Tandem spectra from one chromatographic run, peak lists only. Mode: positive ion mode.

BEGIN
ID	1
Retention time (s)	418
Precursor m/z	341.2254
m/z, relative abundance
105.073, 40
120.089, 44
130.110, 51
151.152, 51
161.127, 39
193.929, 38
196.111, 100
200.119, 54
200.173, 40
202.933, 47
222.046, 41
260.935, 42
275.136, 50
277.150, 39
281.250, 47
292.906, 55
297.131, 44
300.216, 52
301.137, 45
302.240, 48
317.875, 41
321.169, 39
321.242, 51
321.939, 42
327.966, 46
333.682, 47
339.172, 41
339.245, 47
END

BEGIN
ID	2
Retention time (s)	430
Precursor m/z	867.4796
m/z, relative abundance
340.143, 100
341.147, 24
342.152, 5
445.213, 53
446.217, 18
END

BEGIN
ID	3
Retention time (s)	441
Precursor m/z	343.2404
m/z, relative abundance
115.056, 40
139.076, 59
158.112, 36
159.123, 38
160.980, 38
169.102, 35
171.116, 51
183.114, 89
187.117, 36
193.123, 35
197.126, 72
197.160, 38
199.110, 48
200.150, 37
206.103, 36
209.132, 56
209.166, 41
211.142, 51
215.142, 62
226.166, 36
243.134, 40
243.172, 64
267.306, 44
273.187, 51
281.188, 100
299.199, 42
327.233, 68
341.204, 61
END

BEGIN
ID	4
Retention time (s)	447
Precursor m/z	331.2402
m/z, relative abundance
91.059, 49
95.084, 47
116.013, 47
117.070, 48
126.972, 63
133.099, 56
139.109, 51
143.085, 51
155.111, 54
159.112, 53
161.131, 100
165.089, 48
179.117, 62
187.106, 48
200.776, 50
203.143, 50
229.152, 49
243.149, 60
265.184, 51
271.897, 49
283.195, 89
300.685, 49
301.734, 52
306.862, 47
329.134, 48
329.172, 64
329.213, 50
329.254, 73
END

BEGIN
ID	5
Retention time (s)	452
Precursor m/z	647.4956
m/z, relative abundance
90.975, 5
139.140, 7
140.069, 5
159.118, 6
205.165, 7
208.815, 5
235.139, 5
244.075, 5
257.117, 5
265.192, 6
288.934, 5
299.083, 4
301.148, 5
331.223, 5
342.291, 5
343.223, 100
344.170, 5
344.226, 24
344.795, 5
345.094, 5
345.173, 6
345.231, 10
353.212, 6
367.226, 9
369.313, 6
425.174, 5
485.200, 5
486.959, 5
END

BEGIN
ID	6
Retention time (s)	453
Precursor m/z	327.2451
m/z, relative abundance
79.066, 8
117.066, 8
159.077, 8
212.156, 8
221.853, 8
237.170, 12
249.116, 13
254.148, 7
259.205, 8
267.267, 10
269.128, 10
269.298, 8
271.156, 10
275.261, 7
277.219, 8
280.956, 7
284.909, 8
285.274, 19
286.311, 17
287.197, 10
295.938, 10
304.868, 8
312.177, 9
315.025, 10
323.022, 8
323.946, 8
325.156, 14
325.210, 100
END

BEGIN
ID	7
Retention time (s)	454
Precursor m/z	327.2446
m/z, relative abundance
129.068, 9
151.007, 8
151.154, 9
159.117, 14
177.125, 7
178.890, 8
181.160, 8
184.873, 12
194.154, 7
242.917, 9
251.957, 7
254.199, 6
261.134, 9
265.195, 7
266.123, 8
267.224, 8
268.136, 8
279.247, 9
285.277, 16
286.304, 16
293.042, 8
308.146, 7
311.077, 9
311.267, 7
320.737, 7
325.153, 26
325.213, 100
325.266, 7
END

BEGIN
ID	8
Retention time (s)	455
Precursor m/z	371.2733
m/z, relative abundance
194.936, 39
200.082, 41
204.111, 44
205.083, 44
214.918, 41
219.122, 41
234.163, 47
245.018, 45
250.752, 51
267.045, 46
272.057, 46
283.185, 42
284.919, 47
292.048, 41
293.198, 39
301.155, 55
314.113, 54
327.224, 78
328.228, 100
329.231, 42
331.196, 42
337.915, 50
338.285, 43
358.444, 45
368.219, 93
368.266, 44
368.865, 51
369.245, 80
END

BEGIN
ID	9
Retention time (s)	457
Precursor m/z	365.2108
m/z, relative abundance
123.055, 4
143.836, 4
148.086, 5
153.122, 5
153.926, 5
158.968, 9
190.167, 5
192.863, 6
211.761, 6
223.034, 5
226.954, 7
234.983, 5
275.148, 4
284.331, 5
286.308, 10
297.188, 4
309.121, 5
318.694, 5
324.651, 5
325.214, 100
325.271, 5
326.216, 26
327.230, 23
342.187, 6
343.222, 19
344.226, 11
362.187, 5
363.261, 7
END

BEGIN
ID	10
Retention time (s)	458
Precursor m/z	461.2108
m/z, relative abundance
132.974, 4
288.945, 6
356.116, 12
365.193, 11
419.166, 5
428.681, 4
443.178, 100
444.181, 38
445.182, 16
446.174, 6
459.195, 8
459.272, 7
459.356, 5
END

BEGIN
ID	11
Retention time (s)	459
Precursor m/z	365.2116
m/z, relative abundance
107.123, 6
115.023, 8
135.055, 6
153.122, 7
158.964, 5
168.105, 6
183.066, 6
189.044, 5
198.061, 6
223.090, 5
226.944, 4
240.756, 4
241.783, 5
262.170, 5
282.054, 5
300.218, 4
310.137, 7
313.222, 4
319.056, 6
325.089, 5
325.212, 100
326.217, 37
326.679, 5
327.212, 4
327.237, 6
343.224, 20
344.228, 10
345.201, 4
END

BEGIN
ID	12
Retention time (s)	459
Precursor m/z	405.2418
m/z, relative abundance
103.063, 10
105.069, 27
119.059, 13
135.080, 9
140.106, 12
153.073, 10
172.029, 10
192.093, 10
205.070, 13
220.095, 10
249.129, 20
250.128, 12
250.137, 11
276.715, 13
280.105, 9
303.136, 11
325.212, 37
326.214, 13
327.174, 100
328.176, 31
339.996, 10
346.229, 10
347.341, 10
352.710, 9
366.225, 10
383.205, 10
402.270, 11
403.243, 24
END

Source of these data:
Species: Cyanobacteria
Instrument: maXis
Preparation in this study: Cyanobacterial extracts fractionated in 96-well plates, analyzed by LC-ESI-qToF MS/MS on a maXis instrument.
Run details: method: LC-ESI-qToF MS/MS, maXis
Dataset: Cyanobacteria
MassIVE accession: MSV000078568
